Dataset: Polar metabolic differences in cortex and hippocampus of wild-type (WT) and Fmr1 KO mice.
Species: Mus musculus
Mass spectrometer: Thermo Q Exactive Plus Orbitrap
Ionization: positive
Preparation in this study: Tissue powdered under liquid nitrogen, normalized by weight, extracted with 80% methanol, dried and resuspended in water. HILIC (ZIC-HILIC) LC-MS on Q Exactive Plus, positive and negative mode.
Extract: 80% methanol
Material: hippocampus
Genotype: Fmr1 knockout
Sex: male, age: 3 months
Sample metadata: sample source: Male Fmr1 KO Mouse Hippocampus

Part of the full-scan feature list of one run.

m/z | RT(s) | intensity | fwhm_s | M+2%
144.982 | 170 | 5.4e6 | 4 | 44
103.956 | 170 | 8.2e5 | 12 | -
123.066 | 174 | 7.6e5 | 20 | -
74.097 | 176 | 9.5e6 | 6 | -
158.096 | 176 | 3.9e6 | 6 | -
88.076 | 176 | 3.8e6 | 14 | -
155.154 | 176 | 2.9e6 | 7 | -
80.050 | 176 | 2.7e6 | 13 | -
86.097 | 176 | 8.4e5 | 6 | -
178.123 | 177 | 4.2e6 | 17 | -
215.154 | 177 | 1.7e6 | 7 | -
157.079 | 177 | 1.7e6 | 11 | -
113.108 | 177 | 1.5e6 | 19 | -
123.041 | 177 | 1.1e6 | 22 | -
185.111 | 177 | 7.6e5 | 7 | -
123.069 | 177 | 7.4e5 | 23 | -
123.061 | 179 | 1.3e6 | 22 | -
96.045 | 180 | 7.1e5 | 26 | -
123.055 | 183 | 4.6e8 | 22 | -
124.059 | 183 | 3.1e7 | 23 | -
119.060 | 183 | 6.5e5 | 23 | -
202.180 | 184 | 6.9e5 | 23 | -
123.052 | 186 | 2.7e6 | 24 | -
123.048 | 186 | 1.0e6 | 23 | -
284.331 | 187 | 9.2e5 | 88 | -
136.039 | 187 | 7.2e5 | 24 | -
153.066 | 189 | 1.7e6 | 29 | -
530.529 | 189 | 1.5e6 | 6 | -
246.170 | 190 | 1.6e6 | 55 | -
130.086 | 190 | 6.0e5 | 24 | -
104.107 | 194 | 3.1e6 | 6 | -
144.982 | 194 | 2.4e6 | 12 | -
250.093 | 196 | 1.1e6 | 19 | -
194.085 | 196 | 7.0e5 | 13 | -
104.071 | 199 | 1.2e6 | 13 | -
158.154 | 199 | 6.7e5 | 349 | -
171.149 | 200 | 5.3e6 | 17 | -
146.980 | 200 | 1.1e6 | 6 | -
144.982 | 207 | 5.3e6 | 6 | 45
111.092 | 207 | 1.9e6 | 23 | -
